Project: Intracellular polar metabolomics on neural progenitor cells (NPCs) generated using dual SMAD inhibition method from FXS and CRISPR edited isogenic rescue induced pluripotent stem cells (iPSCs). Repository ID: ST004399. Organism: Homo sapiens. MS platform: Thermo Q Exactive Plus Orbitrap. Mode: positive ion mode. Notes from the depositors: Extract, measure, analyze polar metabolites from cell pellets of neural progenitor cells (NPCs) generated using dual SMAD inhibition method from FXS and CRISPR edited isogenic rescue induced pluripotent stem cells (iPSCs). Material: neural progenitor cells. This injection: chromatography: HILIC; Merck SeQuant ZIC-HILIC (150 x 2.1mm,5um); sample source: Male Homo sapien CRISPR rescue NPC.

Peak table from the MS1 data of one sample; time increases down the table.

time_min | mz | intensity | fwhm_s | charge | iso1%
10.62 | 78.881 | 1.4e5 | 17 | - | -
10.62 | 78.865 | 1.3e5 | 16 | - | -
10.62 | 78.897 | 1.3e5 | 19 | - | -
10.62 | 186.196 | 8.8e4 | 46 | - | -
10.62 | 92.009 | 8.2e4 | 13 | - | -
10.62 | 178.105 | 7.8e4 | 23 | - | -
10.62 | 703.645 | 7.4e4 | 13 | - | -
10.62 | 92.028 | 6.3e4 | 9 | - | -
10.65 | 827.753 | 6.1e5 | 17 | - | -
10.65 | 621.067 | 3.2e5 | 17 | - | -
10.65 | 993.704 | 2.2e5 | 20 | - | -
10.65 | 78.913 | 9.5e4 | 19 | - | -
10.65 | 193.154 | 8.2e4 | 34 | - | -
10.65 | 254.102 | 6.8e4 | 99 | - | -
10.65 | 143.118 | 6.5e4 | 82 | - | -
10.67 | 206.152 | 3.3e5 | 19 | 2 | 29
10.67 | 248.077 | 1.7e5 | 16 | - | -
10.67 | 831.916 | 9.0e4 | 7 | - | -
10.67 | 131.082 | 7.3e4 | 144 | - | -
10.67 | 319.923 | 4.6e4 | 7 | - | -
10.69 | 126.103 | 3.7e5 | 162 | - | -
10.69 | 73.077 | 1.1e5 | 52 | - | -
10.69 | 112.095 | 7.6e4 | 80 | - | -
10.69 | 148.087 | 5.9e4 | 30 | - | -
10.69 | 186.112 | 4.8e4 | 10 | - | -
10.72 | 250.051 | 3.4e5 | 79 | - | -
10.72 | 444.031 | 1.4e5 | 13 | - | -
10.72 | 277.103 | 1.2e5 | 11 | - | -
10.72 | 118.091 | 1.0e5 | 33 | - | -
10.72 | 141.121 | 7.7e4 | 190 | - | -
10.72 | 89.108 | 7.4e4 | 30 | - | -
10.72 | 280.186 | 7.0e4 | 30 | - | -
10.72 | 217.118 | 6.6e4 | 17 | - | -
10.72 | 294.202 | 6.4e4 | 7 | - | -
10.72 | 590.089 | 6.2e4 | 7 | - | -
10.74 | 307.083 | 4.2e5 | 10 | 2 | 24
10.74 | 104.118 | 4.0e5 | 32 | - | -
10.74 | 635.142 | 2.3e5 | 10 | - | -
10.74 | 190.097 | 8.5e4 | 86 | - | -
10.74 | 214.107 | 6.1e4 | 46 | - | -
10.74 | 106.100 | 5.2e4 | 11 | - | -
10.77 | 106.106 | 2.9e5 | 39 | - | -
10.77 | 152.118 | 2.2e5 | 149 | - | -
10.77 | 316.190 | 1.6e5 | 23 | - | -
10.77 | 209.149 | 9.9e4 | 16 | - | -
10.77 | 136.056 | 9.0e4 | 33 | - | -
10.77 | 223.165 | 9.0e4 | 24 | - | -
10.77 | 669.078 | 7.9e4 | 10 | - | -
10.77 | 210.112 | 7.5e4 | 200 | - | -
10.77 | 250.118 | 6.8e4 | 20 | - | -
10.77 | 220.133 | 6.7e4 | 67 | - | -
10.77 | 333.168 | 6.6e4 | 14 | - | -
10.77 | 75.057 | 6.1e4 | 26 | - | -
10.77 | 712.362 | 6.1e4 | 11 | - | -
10.77 | 190.086 | 5.5e4 | 9 | - | -
10.77 | 174.076 | 5.2e4 | 11 | - | -
10.79 | 219.105 | 8.2e4 | 162 | - | -
10.79 | 150.112 | 4.5e4 | 16 | - | -
10.81 | 263.087 | 2.4e5 | 11 | - | -
10.81 | 245.076 | 1.9e5 | 10 | - | -
10.81 | 282.119 | 6.1e4 | 24 | - | -
10.84 | 249.071 | 6.0e5 | 11 | - | -
10.84 | 91.055 | 1.2e5 | 56 | - | -
10.84 | 179.154 | 1.1e5 | 59 | - | -
10.84 | 271.053 | 7.0e4 | 7 | - | -
10.84 | 232.082 | 6.1e4 | 23 | - | -
10.86 | 126.066 | 6.9e4 | 24 | - | -
10.86 | 133.079 | 4.4e4 | 16 | - | -
10.89 | 202.997 | 9.5e4 | 6 | - | -
10.89 | 118.091 | 8.9e4 | 10 | - | -
10.89 | 72.045 | 6.2e4 | 132 | - | -
10.89 | 287.123 | 5.9e4 | 16 | - | -
10.91 | 212.212 | 7.0e4 | 73 | - | -
10.91 | 213.094 | 4.9e4 | 23 | - | -
10.93 | 81.034 | 6.0e4 | 49 | - | -
10.96 | 91.054 | 1.1e5 | 10 | - | -
10.96 | 230.140 | 7.3e4 | 193 | - | -
10.96 | 127.032 | 4.7e4 | 17 | - | -
10.98 | 256.030 | 3.2e5 | 14 | - | -
10.98 | 164.128 | 1.8e5 | 24 | - | -
10.98 | 274.040 | 9.9e4 | 11 | - | -
10.98 | 212.084 | 7.5e4 | 24 | - | -
10.98 | 183.076 | 6.9e4 | 43 | - | -
10.98 | 544.942 | 6.1e4 | 9 | - | -
10.98 | 388.341 | 5.9e4 | 23 | - | -
10.98 | 195.076 | 5.5e4 | 19 | - | -
11.00 | 297.056 | 2.4e5 | 13 | - | -
11.00 | 222.116 | 1.5e5 | 43 | - | -
11.00 | 262.050 | 5.8e4 | 20 | - | -
11.00 | 123.051 | 5.6e4 | 40 | - | -
11.00 | 270.097 | 5.1e4 | 23 | - | -
11.00 | 561.968 | 5.0e4 | 10 | - | -
11.03 | 524.955 | 2.0e5 | 16 | - | -
11.03 | 268.127 | 7.0e4 | 119 | - | -
11.03 | 530.033 | 6.7e4 | 14 | - | -
11.03 | 563.949 | 6.5e4 | 14 | - | -
11.03 | 268.059 | 6.3e4 | 9 | - | -
11.03 | 182.165 | 5.6e4 | 11 | - | -
11.03 | 417.376 | 5.2e4 | 19 | - | -
11.03 | 103.087 | 4.8e4 | 13 | - | -
11.05 | 523.971 | 3.1e5 | 14 | 1 | 19
11.05 | 604.921 | 1.1e5 | 14 | - | -
11.05 | 100.025 | 6.3e4 | 27 | - | -
11.05 | 137.107 | 4.9e4 | 11 | - | -
11.08 | 94.045 | 8.0e4 | 163 | - | -
11.08 | 147.084 | 5.5e4 | 30 | - | -
11.08 | 172.169 | 4.3e4 | 9 | - | -
11.10 | 124.041 | 3.6e5 | 262 | - | -
11.10 | 75.057 | 7.0e4 | 34 | - | -
11.10 | 313.175 | 5.0e4 | 16 | - | -
11.10 | 158.117 | 4.6e4 | 24 | - | -
11.12 | 322.992 | 2.8e5 | 13 | - | -
11.12 | 400.969 | 9.9e4 | 19 | - | -
11.12 | 341.003 | 8.2e4 | 16 | - | -
11.12 | 194.081 | 6.0e4 | 42 | - | -
11.12 | 220.108 | 4.8e4 | 7 | - | -
11.12 | 150.091 | 4.4e4 | 9 | - | -
11.15 | 91.055 | 1.2e5 | 39 | - | -
11.15 | 403.999 | 6.5e4 | 13 | - | -
11.15 | 146.137 | 5.7e4 | 9 | - | -
11.15 | 198.001 | 4.0e4 | 16 | - | -
11.17 | 135.092 | 7.5e4 | 84 | - | -
11.17 | 266.123 | 6.4e4 | 26 | - | -
11.17 | 606.084 | 6.2e4 | 7 | - | -
11.17 | 154.097 | 5.5e4 | 27 | - | -
11.17 | 168.102 | 5.0e4 | 19 | - | -
11.17 | 219.134 | 4.5e4 | 23 | - | -
11.17 | 110.073 | 4.5e4 | 16 | - | -
11.20 | 118.083 | 6.9e4 | 16 | - | -
11.20 | 177.095 | 6.6e4 | 33 | - | -
11.20 | 180.138 | 5.7e4 | 56 | - | -
11.20 | 197.017 | 5.1e4 | 13 | - | -
11.20 | 259.128 | 4.3e4 | 32 | - | -
11.22 | 174.102 | 5.8e4 | 23 | - | -
11.22 | 145.062 | 5.7e4 | 29 | - | -
11.22 | 114.128 | 5.6e4 | 42 | - | -
11.22 | 177.066 | 5.6e4 | 10 | - | -
11.22 | 277.061 | 5.5e4 | 43 | - | -
11.22 | 203.081 | 4.6e4 | 17 | - | -
11.24 | 119.086 | 8.8e4 | 70 | - | -
11.24 | 196.116 | 6.6e4 | 19 | - | -
11.24 | 156.149 | 5.6e4 | 17 | - | -
11.27 | 207.113 | 6.7e4 | 16 | - | -
11.29 | 250.118 | 5.5e4 | 39 | - | -
11.29 | 111.064 | 4.6e4 | 24 | - | -
11.29 | 225.087 | 3.9e4 | 17 | - | -
11.31 | 306.093 | 2.5e5 | 11 | - | -
11.31 | 190.163 | 1.4e5 | 14 | - | -
11.31 | 136.067 | 9.3e4 | 37 | - | -
11.31 | 546.987 | 8.4e4 | 14 | - | -
11.31 | 328.075 | 6.3e4 | 7 | - | -
11.31 | 103.087 | 6.2e4 | 56 | - | -
11.31 | 263.087 | 5.7e4 | 7 | - | -
11.31 | 182.165 | 5.5e4 | 10 | - | -
11.31 | 148.108 | 5.1e4 | 29 | - | -
11.31 | 182.023 | 4.4e4 | 14 | - | -
11.31 | 543.958 | 4.1e4 | 7 | - | -
11.34 | 505.960 | 4.5e5 | 16 | 1 | 20
11.34 | 118.090 | 7.4e4 | 26 | - | -
11.34 | 136.097 | 6.3e4 | 57 | - | -
11.34 | 73.085 | 4.3e4 | 13 | - | -
11.36 | 127.087 | 4.4e5 | 10 | - | -
11.36 | 150.091 | 7.3e4 | 26 | - | -
11.36 | 603.937 | 6.1e4 | 10 | - | -
11.36 | 140.107 | 5.7e4 | 33 | - | -
11.39 | 119.084 | 8.0e4 | 26 | - | -
11.39 | 174.076 | 6.1e4 | 23 | - | -
11.39 | 212.212 | 5.8e4 | 19 | - | -
11.39 | 192.138 | 4.8e4 | 16 | - | -
11.39 | 87.044 | 4.6e4 | 17 | - | -
11.41 | 144.138 | 1.8e5 | 20 | - | -
11.41 | 180.113 | 5.4e4 | 39 | - | -
11.41 | 270.097 | 5.3e4 | 17 | - | -
11.43 | 167.093 | 6.8e4 | 40 | - | -
11.43 | 148.087 | 5.5e4 | 29 | - | -
11.43 | 89.060 | 4.5e4 | 19 | - | -
11.43 | 207.076 | 4.3e4 | 7 | - | -
11.46 | 133.097 | 1.7e5 | 33 | - | -
11.46 | 103.123 | 5.1e4 | 14 | - | -
11.48 | 156.065 | 9.0e4 | 276 | - | -
11.48 | 101.060 | 4.6e4 | 20 | - | -
11.51 | 100.040 | 5.4e4 | 22 | - | -
11.51 | 365.207 | 5.2e4 | 26 | - | -
11.53 | 424.101 | 2.5e5 | 10 | - | -
11.53 | 126.066 | 5.0e4 | 29 | - | -
11.53 | 157.061 | 4.5e4 | 16 | - | -
11.53 | 167.154 | 3.9e4 | 10 | - | -
11.55 | 185.128 | 2.3e5 | 26 | - | -
11.55 | 370.253 | 1.2e5 | 19 | - | -
11.55 | 280.983 | 1.0e5 | 82 | - | -
11.55 | 198.001 | 7.0e4 | 12 | - | -
11.55 | 217.118 | 5.2e4 | 36 | - | -
11.55 | 109.029 | 5.0e4 | 7 | - | -
11.55 | 96.064 | 4.9e4 | 10 | - | -
11.58 | 136.067 | 9.8e4 | 22 | - | -
11.60 | 160.061 | 5.2e4 | 12 | - | -
11.60 | 168.102 | 5.0e4 | 7 | - | -
11.63 | 369.249 | 4.9e5 | 23 | - | -
11.63 | 142.948 | 1.0e5 | 63 | - | -
11.63 | 112.040 | 6.9e4 | 111 | - | -
11.63 | 298.197 | 5.9e4 | 14 | - | -
11.63 | 248.197 | 5.5e4 | 23 | - | -
11.63 | 156.138 | 5.0e4 | 12 | - | -
11.65 | 225.123 | 6.1e4 | 150 | - | -
11.65 | 112.095 | 5.3e4 | 13 | - | -
11.65 | 180.044 | 3.7e4 | 13 | - | -
11.67 | 127.087 | 6.1e5 | 19 | 1 | 10
11.67 | 201.972 | 8.5e4 | 75 | - | -
11.67 | 205.004 | 7.6e4 | 20 | - | -
11.67 | 169.133 | 6.8e4 | 35 | - | -
11.67 | 222.116 | 6.6e4 | 36 | - | -
11.67 | 218.081 | 5.6e4 | 9 | - | -
11.67 | 277.061 | 5.4e4 | 30 | - | -
11.67 | 306.075 | 5.3e4 | 9 | - | -
11.67 | 97.040 | 5.1e4 | 20 | - | -
11.67 | 116.127 | 5.1e4 | 25 | - | -
11.70 | 118.091 | 8.9e4 | 14 | - | -
11.70 | 123.060 | 5.3e4 | 121 | - | -
11.70 | 235.107 | 5.1e4 | 25 | - | -
11.70 | 208.133 | 4.4e4 | 13 | - | -
11.72 | 156.042 | 2.6e5 | 105 | - | -
11.72 | 357.249 | 1.5e5 | 19 | - | -
11.72 | 147.092 | 5.8e4 | 33 | - | -
11.72 | 152.082 | 4.8e4 | 14 | - | -
11.72 | 174.103 | 4.8e4 | 14 | - | -
11.72 | 168.138 | 4.6e4 | 16 | - | -
11.72 | 163.144 | 4.2e4 | 16 | - | -
11.72 | 172.133 | 3.8e4 | 37 | - | -
11.75 | 118.082 | 8.3e4 | 56 | - | -
11.75 | 212.084 | 4.9e4 | 49 | - | -
11.75 | 278.995 | 4.0e4 | 16 | - | -
11.77 | 91.054 | 1.1e5 | 9 | - | -
11.77 | 119.086 | 1.1e5 | 26 | - | -
11.77 | 136.056 | 8.5e4 | 32 | - | -
11.77 | 196.116 | 5.4e4 | 19 | - | -
11.77 | 252.192 | 5.3e4 | 14 | - | -
11.77 | 309.094 | 4.4e4 | 19 | - | -
11.79 | 142.106 | 7.2e4 | 50 | - | -
11.79 | 186.196 | 6.3e4 | 68 | - | -
11.79 | 87.056 | 5.7e4 | 22 | - | -
11.82 | 603.024 | 1.1e5 | 13 | - | -
11.82 | 184.108 | 6.3e4 | 29 | - | -
11.82 | 142.134 | 5.5e4 | 17 | - | -
11.82 | 192.138 | 5.2e4 | 17 | - | -
11.84 | 405.009 | 6.6e5 | 12 | 1 | 9
11.84 | 598.068 | 2.9e5 | 12 | 1 | 17
11.84 | 581.041 | 9.2e4 | 9 | - | -
11.84 | 151.035 | 6.8e4 | 47 | - | -
11.84 | 250.038 | 4.8e4 | 9 | - | -
11.84 | 236.112 | 4.7e4 | 25 | - | -
11.84 | 253.118 | 4.0e4 | 10 | - | -
11.87 | 422.035 | 1.7e5 | 10 | - | -
11.87 | 183.080 | 9.2e4 | 63 | - | -
11.87 | 388.341 | 6.8e4 | 30 | - | -
11.89 | 143.048 | 7.5e4 | 245 | - | -
11.89 | 214.099 | 6.0e4 | 9 | - | -
11.89 | 96.064 | 5.5e4 | 19 | - | -
11.91 | 188.139 | 4.8e4 | 9 | - | -
11.91 | 215.158 | 4.5e4 | 7 | - | -
11.91 | 242.102 | 4.2e4 | 16 | - | -
11.94 | 250.118 | 5.4e4 | 23 | - | -
11.96 | 119.085 | 8.2e4 | 13 | - | -
11.96 | 197.008 | 5.6e4 | 65 | - | -
11.96 | 313.176 | 4.8e4 | 25 | - | -
11.96 | 177.095 | 4.6e4 | 19 | - | -
11.96 | 135.055 | 4.3e4 | 16 | - | -
11.96 | 217.118 | 4.2e4 | 9 | - | -
11.99 | 523.997 | 5.8e5 | 19 | 1 | 13
11.99 | 563.977 | 1.7e5 | 16 | - | -
11.99 | 243.157 | 1.6e5 | 20 | - | -
11.99 | 545.965 | 1.5e5 | 19 | 1 | 40
11.99 | 184.108 | 5.1e4 | 16 | - | -
12.01 | 586.994 | 9.8e4 | 14 | - | -
12.01 | 178.134 | 6.8e4 | 89 | - | -
12.01 | 114.078 | 5.9e4 | 46 | - | -
12.01 | 156.138 | 5.8e4 | 40 | - | -
12.01 | 154.097 | 5.7e4 | 27 | - | -
12.01 | 220.133 | 5.5e4 | 16 | - | -
12.01 | 282.119 | 5.4e4 | 25 | - | -
12.01 | 152.082 | 4.5e4 | 22 | - | -
12.04 | 247.107 | 8.6e4 | 40 | - | -
12.04 | 89.073 | 6.3e4 | 52 | - | -
12.04 | 100.040 | 5.5e4 | 39 | - | -
12.04 | 158.117 | 5.2e4 | 13 | - | -
12.06 | 127.087 | 5.3e5 | 22 | - | -
12.06 | 119.086 | 1.0e5 | 38 | - | -
12.06 | 167.093 | 5.1e4 | 10 | - | -
12.06 | 180.138 | 5.0e4 | 30 | - | -
12.06 | 194.081 | 4.9e4 | 25 | - | -
12.06 | 237.164 | 4.6e4 | 25 | - | -
12.08 | 143.118 | 6.5e4 | 33 | - | -
12.08 | 221.017 | 5.1e4 | 71 | - | -
12.08 | 210.124 | 4.7e4 | 7 | - | -
12.08 | 218.081 | 4.4e4 | 12 | - | -
12.08 | 133.079 | 3.9e4 | 12 | - | -
12.11 | 181.031 | 8.8e4 | 69 | - | -
12.11 | 88.079 | 8.6e4 | 19 | - | -
12.11 | 105.106 | 8.1e4 | 22 | - | -
12.11 | 222.076 | 6.3e4 | 45 | - | -
12.11 | 158.165 | 6.0e4 | 27 | - | -
12.11 | 180.113 | 5.8e4 | 10 | - | -
12.11 | 112.095 | 5.5e4 | 19 | - | -
12.11 | 155.982 | 5.5e4 | 36 | - | -
12.11 | 180.044 | 4.9e4 | 14 | - | -
12.11 | 278.995 | 4.7e4 | 20 | - | -
12.13 | 142.123 | 5.2e4 | 35 | - | -
12.13 | 269.211 | 4.8e4 | 20 | - | -
12.16 | 141.051 | 4.3e5 | 343 | - | -
12.16 | 325.160 | 1.3e5 | 19 | - | -
12.16 | 128.954 | 8.0e4 | 59 | - | -
12.16 | 151.035 | 5.4e4 | 25 | - | -
12.16 | 147.055 | 5.0e4 | 25 | - | -
12.16 | 206.067 | 4.4e4 | 20 | - | -
12.16 | 231.181 | 4.3e4 | 12 | - | -
12.18 | 129.055 | 7.3e4 | 158 | - | -
12.18 | 165.070 | 5.8e4 | 16 | - | -
12.20 | 129.139 | 8.9e4 | 32 | - | -
12.20 | 487.213 | 8.5e4 | 16 | - | -
12.23 | 222.112 | 8.4e4 | 94 | - | -
12.23 | 123.051 | 6.3e4 | 51 | - | -
12.23 | 259.190 | 6.2e4 | 111 | - | -
12.23 | 239.102 | 5.5e4 | 13 | - | -
12.23 | 205.004 | 4.8e4 | 12 | - | -
12.23 | 158.117 | 4.5e4 | 16 | - | -
12.23 | 97.048 | 4.1e4 | 13 | - | -
12.25 | 187.144 | 2.0e5 | 7 | - | -
12.25 | 220.925 | 9.4e4 | 65 | - | -
12.25 | 191.186 | 9.0e4 | 27 | - | -
12.25 | 219.134 | 5.7e4 | 7 | - | -
12.25 | 254.102 | 5.4e4 | 40 | - | -
12.28 | 146.165 | 3.7e5 | 25 | - | -
12.28 | 282.202 | 9.6e4 | 26 | - | -
12.28 | 122.006 | 8.1e4 | 78 | - | -
12.28 | 105.122 | 6.7e4 | 26 | - | -
12.28 | 89.073 | 5.1e4 | 20 | - | -
12.28 | 147.092 | 4.3e4 | 13 | - | -
12.30 | 105.099 | 9.4e4 | 72 | - | -
12.30 | 91.054 | 9.3e4 | 7 | - | -
12.30 | 313.175 | 5.2e4 | 19 | - | -
12.30 | 287.123 | 5.2e4 | 12 | - | -
12.30 | 111.064 | 4.8e4 | 9 | - | -
12.32 | 132.150 | 1.2e5 | 26 | - | -
12.32 | 136.056 | 7.9e4 | 46 | - | -
12.32 | 324.130 | 7.6e4 | 122 | - | -
12.32 | 112.112 | 7.1e4 | 62 | - | -
12.32 | 298.197 | 5.7e4 | 27 | - | -
12.32 | 96.064 | 5.6e4 | 27 | - | -
12.32 | 118.134 | 5.6e4 | 17 | - | -
12.32 | 235.107 | 5.6e4 | 10 | - | -
12.32 | 97.040 | 4.7e4 | 22 | - | -
12.35 | 156.149 | 6.3e4 | 76 | - | -
12.35 | 238.176 | 5.5e4 | 10 | - | -
12.35 | 212.212 | 5.4e4 | 16 | - | -
12.35 | 127.050 | 5.2e4 | 32 | - | -
12.35 | 148.087 | 4.6e4 | 16 | - | -
12.37 | 988.642 | 8.4e4 | 10 | - | -
12.37 | 142.106 | 6.3e4 | 50 | - | -
12.37 | 150.112 | 5.1e4 | 69 | - | -
12.40 | 91.054 | 9.6e4 | 12 | - | -
12.40 | 988.468 | 8.2e4 | 12 | - | -
12.40 | 464.004 | 6.2e4 | 17 | - | -
12.42 | 316.190 | 1.2e5 | 9 | - | -
12.42 | 192.102 | 7.7e4 | 59 | - | -
12.42 | 122.060 | 6.8e4 | 137 | - | -
12.42 | 128.143 | 5.2e4 | 10 | - | -
12.42 | 112.095 | 4.5e4 | 6 | - | -
12.42 | 87.044 | 4.2e4 | 26 | - | -
12.44 | 407.054 | 1.0e5 | 20 | - | -
12.44 | 214.099 | 8.4e4 | 39 | - | -
12.44 | 442.022 | 7.6e4 | 17 | - | -
12.44 | 120.091 | 6.6e4 | 35 | - | -
12.44 | 167.093 | 6.6e4 | 20 | - | -
12.44 | 198.123 | 6.3e4 | 22 | - | -
12.44 | 150.091 | 6.2e4 | 74 | - | -
12.44 | 116.126 | 5.4e4 | 19 | - | -
12.44 | 100.051 | 4.9e4 | 17 | - | -
12.47 | 130.050 | 3.5e5 | 20 | - | -
12.47 | 191.103 | 1.4e5 | 17 | - | -
12.47 | 177.095 | 4.6e4 | 14 | - | -
12.49 | 258.061 | 5.1e5 | 12 | 1 | 14
12.49 | 360.032 | 3.7e5 | 12 | - | -
12.49 | 212.055 | 3.5e5 | 12 | - | -
12.49 | 988.701 | 1.2e5 | 7 | - | -
12.49 | 222.116 | 1.2e5 | 13 | - | -
12.49 | 118.091 | 9.0e4 | 32 | - | -
12.49 | 222.039 | 7.3e4 | 10 | - | -
12.49 | 400.054 | 6.8e4 | 10 | - | -
12.49 | 445.111 | 6.5e4 | 6 | - | -
12.49 | 212.105 | 6.2e4 | 43 | - | -
12.49 | 204.123 | 6.2e4 | 14 | - | -
12.49 | 443.150 | 5.4e4 | 6 | - | -
12.49 | 269.211 | 5.0e4 | 30 | - | -
12.49 | 215.139 | 4.1e4 | 12 | - | -
12.52 | 194.045 | 5.3e5 | 13 | - | -
12.52 | 385.072 | 2.9e5 | 17 | 1 | 26
12.52 | 240.050 | 2.2e5 | 12 | - | -
12.52 | 401.049 | 1.0e5 | 17 | - | -
12.52 | 555.146 | 8.0e4 | 12 | - | -
12.52 | 468.182 | 7.9e4 | 7 | - | -
12.52 | 166.050 | 7.4e4 | 9 | - | -
